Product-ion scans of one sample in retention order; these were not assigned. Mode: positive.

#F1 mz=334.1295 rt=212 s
mz <- c(80.947, 111.123, 127.076, 134.061, 136.931, 139.061, 149.060, 150.064, 155.071, 159.009, 162.053, 168.072, 188.066, 206.085, 210.205, 210.933, 214.972, 237.017, 239.117, 250.931, 253.140, 256.158, 256.961, 257.127, 257.202, 269.072, 274.099, 280.991, 283.105, 283.353, 286.186, 296.197, 305.040, 312.138, 326.163, 332.192)
intensity <- c(12, 28, 11, 12, 10, 15, 100, 23, 16, 10, 33, 14, 16, 50, 12, 15, 11, 26, 13, 14, 19, 22, 15, 16, 14, 12, 13, 24, 15, 29, 12, 15, 12, 11, 18, 17)

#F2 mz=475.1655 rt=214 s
mz <- c(85.037, 186.989, 211.125, 226.114, 239.118, 240.127, 271.144, 284.126, 299.140, 300.139, 301.140, 437.044, 458.212, 458.475)
intensity <- c(4, 5, 7, 8, 7, 5, 8, 4, 100, 24, 6, 5, 4, 6)

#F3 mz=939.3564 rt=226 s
mz <- c(159.079, 180.108, 189.120, 238.123, 239.137, 240.121, 241.132, 243.111, 283.111, 285.121, 299.141, 300.147, 303.137, 303.360, 304.140, 383.107, 449.911, 461.190, 462.198, 475.005, 475.120, 475.168, 477.173, 479.170, 541.688, 547.544, 579.118, 583.246, 588.017, 602.274, 642.209, 735.603, 777.294, 779.290, 874.435, 885.460)
intensity <- c(11, 8, 8, 8, 10, 11, 28, 13, 11, 18, 100, 40, 30, 8, 9, 8, 9, 28, 14, 11, 9, 31, 14, 9, 8, 9, 9, 8, 9, 9, 9, 8, 26, 10, 11, 8)

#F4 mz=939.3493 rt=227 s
mz <- c(168.042, 237.103, 241.136, 271.142, 299.138, 300.144, 303.133, 365.195, 461.190, 461.224, 475.169, 476.173, 504.082, 601.266, 602.266, 717.991, 777.303, 778.288, 795.541)
intensity <- c(4, 4, 5, 5, 100, 27, 5, 4, 12, 6, 40, 9, 4, 7, 5, 4, 23, 6, 5)

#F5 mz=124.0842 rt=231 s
mz <- c(83.060, 84.049, 108.997, 110.022, 124.087)
intensity <- c(7, 8, 10, 13, 100)

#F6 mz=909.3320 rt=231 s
mz <- c(143.093, 210.093, 243.110, 255.112, 271.116, 271.150, 284.074, 285.127, 287.132, 299.141, 300.139, 301.153, 303.130, 329.024, 355.020, 371.251, 425.052, 425.149, 432.179, 474.170, 475.165, 476.183, 479.162, 499.209, 523.256, 533.129, 546.913, 569.063, 601.278, 602.267, 644.314, 645.106, 660.122, 705.957, 777.300, 778.297)
intensity <- c(6, 7, 8, 6, 7, 6, 5, 8, 5, 100, 19, 4, 10, 5, 5, 6, 7, 4, 5, 5, 38, 20, 5, 6, 5, 5, 7, 5, 9, 9, 5, 5, 6, 5, 21, 6)

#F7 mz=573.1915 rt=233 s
mz <- c(120.081, 136.118, 180.103, 181.103, 185.135, 193.037, 194.083, 198.131, 257.173, 259.107, 274.076, 303.130, 303.171, 304.172, 305.137, 322.370, 347.077, 390.915, 406.983, 411.212, 426.924, 429.228, 446.068, 467.184, 478.944, 491.033, 496.108, 521.779, 523.327, 527.208, 531.243, 533.209, 558.303, 570.202, 571.141, 571.298)
intensity <- c(12, 8, 97, 19, 8, 8, 8, 8, 9, 8, 10, 10, 100, 9, 11, 8, 8, 11, 9, 10, 8, 8, 8, 12, 8, 9, 8, 10, 8, 10, 8, 10, 11, 9, 8, 12)

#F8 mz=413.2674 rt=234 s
mz <- c(85.022, 86.096, 97.065, 121.023, 121.102, 158.995, 174.022, 183.115, 188.929, 190.954, 213.165, 227.074, 238.003, 239.117, 245.090, 250.984, 254.051, 263.093, 284.913, 285.217, 290.107, 297.885, 303.161, 309.118, 312.251, 321.121, 332.070, 337.115, 340.136, 345.085, 358.843, 369.125, 395.191, 397.182, 411.256, 413.269)
intensity <- c(14, 7, 9, 10, 10, 9, 7, 6, 6, 9, 8, 10, 12, 6, 7, 7, 7, 8, 7, 9, 8, 7, 7, 6, 7, 7, 8, 7, 8, 11, 7, 10, 9, 6, 9, 100)

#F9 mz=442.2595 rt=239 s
mz <- c(81.069, 85.100, 115.074, 156.981, 159.117, 163.091, 180.072, 188.063, 189.094, 207.098, 211.041, 212.118, 219.135, 240.104, 240.136, 245.937, 253.129, 253.152, 258.948, 299.139, 301.034, 303.221, 317.099, 323.096, 325.124, 327.152, 347.092, 353.196, 355.207, 361.915, 373.104, 376.114, 389.263, 409.088, 433.285, 442.263)
intensity <- c(7, 10, 17, 8, 9, 7, 10, 7, 11, 8, 8, 7, 6, 8, 7, 6, 8, 7, 11, 7, 7, 8, 8, 9, 7, 7, 7, 7, 7, 7, 14, 7, 10, 7, 12, 100)

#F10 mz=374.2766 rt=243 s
mz <- c(107.084, 116.112, 131.081, 135.116, 159.118, 161.132, 174.137, 185.133, 195.149, 207.138, 213.165, 231.171, 245.150, 247.163, 309.222, 313.214, 319.243, 355.212, 355.264, 356.207, 356.268, 357.274, 374.276)
intensity <- c(6, 5, 5, 6, 7, 9, 5, 7, 7, 7, 10, 8, 5, 7, 5, 7, 9, 5, 100, 7, 21, 7, 19)

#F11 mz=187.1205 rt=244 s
mz <- c(97.992, 102.948, 106.901, 109.065, 110.106, 123.072, 126.059, 127.091, 134.009, 145.071, 145.958, 159.997, 163.008, 170.095, 172.088, 177.018, 187.120)
intensity <- c(8, 8, 7, 9, 10, 8, 9, 11, 6, 10, 8, 5, 17, 12, 8, 17, 100)

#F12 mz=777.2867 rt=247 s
mz <- c(142.939, 206.796, 225.103, 227.159, 240.124, 241.132, 243.113, 255.153, 256.122, 271.139, 274.925, 283.112, 285.125, 287.129, 299.140, 300.141, 301.142, 303.137, 313.135, 387.673, 401.287, 461.147, 469.757, 474.038, 475.082, 475.168, 476.172, 477.171, 479.165, 480.181, 555.214, 601.171, 601.266, 601.304, 663.538, 759.306)
intensity <- c(5, 5, 15, 6, 10, 9, 6, 5, 10, 8, 5, 11, 24, 5, 100, 36, 7, 14, 5, 6, 6, 8, 10, 5, 6, 58, 40, 8, 9, 7, 6, 5, 14, 11, 5, 8)

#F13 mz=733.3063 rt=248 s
mz <- c(125.003, 177.121, 198.090, 204.092, 255.113, 271.147, 299.139, 300.143, 303.133, 311.100, 339.282, 356.267, 431.181, 447.246, 458.161, 601.266, 602.266, 665.635, 731.380)
intensity <- c(4, 4, 6, 4, 4, 12, 100, 23, 14, 4, 5, 4, 10, 4, 6, 14, 13, 9, 5)

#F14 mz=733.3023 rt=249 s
mz <- c(157.088, 180.100, 184.076, 197.128, 211.122, 212.129, 225.100, 227.120, 229.101, 239.112, 271.144, 285.123, 299.136, 300.144, 301.149, 303.135, 357.284, 397.979, 431.178, 434.074, 454.015, 601.267, 602.271, 731.166)
intensity <- c(4, 7, 4, 4, 5, 10, 5, 5, 4, 4, 5, 9, 100, 25, 5, 23, 6, 5, 5, 4, 5, 23, 16, 4)

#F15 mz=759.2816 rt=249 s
mz <- c(159.122, 195.114, 211.123, 226.949, 241.137, 242.089, 243.116, 256.132, 285.124, 297.123, 299.139, 300.145, 301.148, 315.090, 318.982, 322.127, 339.137, 340.129, 360.213, 372.143, 390.178, 404.190, 446.212, 457.156, 462.197, 462.231, 466.234, 484.660, 492.036, 527.219, 531.597, 579.232, 583.262, 590.145, 594.770, 759.279)
intensity <- c(8, 7, 10, 7, 16, 7, 8, 7, 13, 40, 100, 13, 9, 7, 8, 7, 11, 7, 7, 8, 8, 10, 8, 9, 13, 10, 10, 7, 8, 8, 9, 8, 24, 7, 11, 69)

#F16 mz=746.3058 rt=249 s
mz <- c(225.101, 269.127, 285.122, 297.122, 298.130, 299.141, 330.161, 331.144, 441.158, 448.189, 459.178, 460.197, 463.217, 478.189, 523.241, 583.253, 584.255, 585.264, 586.255, 727.297, 728.305, 743.190, 746.299)
intensity <- c(5, 11, 5, 87, 17, 8, 4, 5, 5, 5, 7, 4, 5, 5, 5, 100, 21, 7, 8, 7, 12, 4, 46)

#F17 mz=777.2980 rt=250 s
mz <- c(76.092, 200.094, 271.142, 285.117, 286.126, 299.099, 299.139, 300.143, 301.152, 303.134, 355.261, 461.154, 475.169, 476.175, 477.178, 601.258, 774.419)
intensity <- c(5, 5, 6, 21, 4, 6, 100, 19, 4, 25, 7, 4, 43, 19, 9, 11, 4)

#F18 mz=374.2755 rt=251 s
mz <- c(107.086, 119.085, 121.100, 133.100, 135.117, 145.102, 147.115, 159.117, 161.131, 173.132, 175.145, 185.131, 193.123, 207.141, 221.155, 245.153, 247.169, 261.184, 273.185, 309.259, 319.243, 337.253, 355.263, 356.264, 374.277)
intensity <- c(7, 6, 6, 11, 7, 8, 6, 11, 8, 4, 5, 6, 5, 7, 9, 8, 21, 4, 4, 5, 6, 17, 100, 32, 18)

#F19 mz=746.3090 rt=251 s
mz <- c(133.086, 297.123, 298.124, 299.138, 337.113, 583.250, 584.256, 585.264, 746.309)
intensity <- c(8, 53, 10, 11, 4, 100, 37, 7, 27)

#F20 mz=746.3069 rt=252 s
mz <- c(80.052, 89.061, 133.067, 133.089, 143.064, 146.093, 166.094, 177.109, 199.122, 220.938, 221.140, 243.151, 297.124, 298.127, 299.140, 347.129, 462.779, 523.232, 583.255, 584.128, 584.257, 585.269, 586.265, 587.237, 727.295, 746.303)
intensity <- c(9, 12, 7, 12, 4, 7, 6, 7, 5, 4, 9, 6, 83, 12, 13, 4, 4, 6, 100, 5, 44, 9, 6, 5, 5, 24)

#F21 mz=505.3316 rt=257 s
mz <- c(89.058, 102.066, 116.008, 122.094, 133.084, 143.066, 144.077, 146.096, 152.061, 160.047, 166.089, 168.105, 175.084, 177.112, 219.115, 228.922, 229.121, 233.790, 263.151, 265.173, 276.155, 328.165, 341.117, 347.696, 372.202, 374.148, 383.165, 397.259, 403.211, 405.091, 411.409, 425.222, 495.001, 503.272, 503.327, 505.333)
intensity <- c(8, 8, 3, 4, 11, 3, 5, 6, 3, 3, 3, 3, 3, 4, 3, 4, 3, 3, 3, 2, 2, 2, 3, 3, 3, 3, 3, 2, 3, 2, 3, 4, 2, 4, 3, 100)

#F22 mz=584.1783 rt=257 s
mz <- c(80.053, 87.043, 89.059, 102.067, 107.071, 124.081, 131.071, 133.086, 134.088, 142.092, 144.077, 146.094, 155.101, 161.117, 166.091, 168.108, 177.112, 178.117, 188.104, 199.095, 199.125, 204.111, 210.115, 221.137, 239.150, 243.152, 251.083, 254.143, 265.126, 265.155, 302.178, 353.210, 371.229, 462.207, 463.204, 503.296)
intensity <- c(23, 13, 73, 36, 5, 48, 8, 100, 9, 8, 12, 35, 26, 5, 20, 18, 51, 6, 15, 5, 19, 5, 10, 30, 5, 10, 5, 12, 5, 5, 4, 5, 5, 12, 6, 4)

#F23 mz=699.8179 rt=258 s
mz <- c(87.042, 89.058, 102.067, 117.089, 124.086, 133.086, 143.065, 146.096, 155.101, 166.093, 168.108, 177.063, 177.113, 178.123, 188.103, 190.118, 191.126, 199.108, 199.128, 210.117, 212.134, 221.140, 222.140, 243.149, 249.119, 254.148, 265.169, 270.903, 276.152, 280.154, 286.187, 323.850, 397.235, 493.801, 606.155)
intensity <- c(8, 39, 18, 6, 14, 100, 4, 10, 20, 5, 6, 6, 40, 5, 6, 13, 4, 5, 9, 4, 8, 18, 4, 7, 4, 5, 9, 4, 5, 5, 4, 6, 5, 4, 4)

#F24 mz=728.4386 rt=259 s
mz <- c(80.055, 87.044, 89.058, 102.067, 113.060, 124.081, 131.068, 133.086, 146.091, 155.101, 168.108, 177.113, 178.116, 190.117, 199.126, 210.116, 221.138, 243.148, 256.830, 263.145, 265.142, 265.174, 274.151, 283.151, 289.170, 299.136, 309.186, 323.848, 368.720, 413.235, 419.500, 566.213, 613.188, 651.632, 656.834, 702.854)
intensity <- c(9, 24, 73, 27, 10, 14, 7, 100, 18, 23, 8, 80, 11, 18, 8, 11, 30, 9, 7, 7, 12, 16, 7, 8, 7, 7, 17, 8, 7, 8, 9, 8, 7, 7, 8, 7)

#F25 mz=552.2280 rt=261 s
mz <- c(80.054, 81.069, 87.042, 89.060, 102.067, 117.090, 124.081, 133.086, 144.079, 146.096, 155.099, 168.107, 177.112, 199.126, 201.166, 210.117, 215.184, 221.141, 232.132, 235.791, 240.111, 276.152, 395.225, 413.236, 414.237, 431.247, 432.246, 449.263, 493.195, 494.196, 511.202, 512.209, 529.213, 530.217, 531.211, 552.225)
intensity <- c(17, 5, 10, 49, 24, 6, 25, 49, 11, 13, 8, 8, 20, 11, 7, 12, 9, 12, 7, 6, 6, 6, 41, 36, 17, 27, 13, 6, 22, 12, 43, 7, 100, 29, 11, 7)

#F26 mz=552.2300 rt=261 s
mz <- c(80.054, 89.059, 102.069, 124.081, 133.087, 146.095, 155.100, 166.091, 168.106, 177.113, 199.125, 201.165, 221.144, 357.277, 395.229, 396.232, 413.233, 414.242, 431.247, 432.249, 449.260, 493.192, 494.202, 495.193, 511.203, 512.214, 529.213, 530.215, 531.216, 547.226, 552.225)
intensity <- c(13, 29, 7, 21, 27, 7, 5, 6, 8, 21, 7, 4, 7, 5, 17, 5, 44, 14, 26, 7, 6, 23, 7, 7, 32, 7, 100, 24, 10, 5, 6)

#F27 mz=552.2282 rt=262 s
mz <- c(87.042, 89.060, 102.067, 124.082, 133.087, 146.095, 177.113, 395.225, 396.234, 413.236, 414.242, 431.246, 493.193, 494.197, 511.204, 529.213, 530.218, 531.208, 547.224)
intensity <- c(5, 10, 8, 12, 10, 5, 8, 18, 5, 37, 7, 23, 18, 5, 29, 100, 24, 11, 5)

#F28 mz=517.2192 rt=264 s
mz <- c(81.058, 102.067, 135.088, 142.939, 143.944, 146.096, 160.949, 177.110, 229.807, 357.285, 363.226, 419.253, 425.284, 435.254, 466.564, 478.823, 503.351, 517.224)
intensity <- c(5, 4, 5, 100, 5, 10, 11, 7, 4, 7, 4, 5, 5, 4, 4, 5, 5, 55)

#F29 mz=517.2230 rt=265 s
mz <- c(142.939, 160.949, 340.212, 517.219)
intensity <- c(100, 10, 4, 48)

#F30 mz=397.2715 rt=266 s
mz <- c(81.065, 82.073, 93.069, 134.096, 135.074, 137.096, 179.102, 195.143, 203.188, 205.191, 209.126, 214.167, 215.181, 225.160, 230.130, 230.195, 237.068, 259.021, 263.200, 289.124, 298.132, 299.045, 319.132, 321.249, 339.229, 339.266, 356.097, 357.283, 358.279, 359.285, 376.992, 377.209, 395.162, 395.232, 397.267)
intensity <- c(3, 2, 3, 2, 3, 2, 2, 3, 3, 3, 3, 2, 3, 2, 4, 2, 2, 3, 2, 2, 3, 3, 2, 2, 3, 3, 3, 16, 3, 2, 2, 2, 2, 6, 100)

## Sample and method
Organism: Homo sapiens
MS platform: impact
Study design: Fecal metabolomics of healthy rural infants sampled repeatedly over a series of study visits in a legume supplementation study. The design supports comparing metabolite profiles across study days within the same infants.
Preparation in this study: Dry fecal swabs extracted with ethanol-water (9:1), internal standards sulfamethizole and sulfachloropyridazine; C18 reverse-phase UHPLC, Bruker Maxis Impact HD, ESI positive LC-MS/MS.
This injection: time: day 0; material: feces; extract: ethanol-water (9:1); method: C18 reverse phase, ESI positive, Maxis Impact HD; clinical group: healthy
Project: Malawi Legume Study
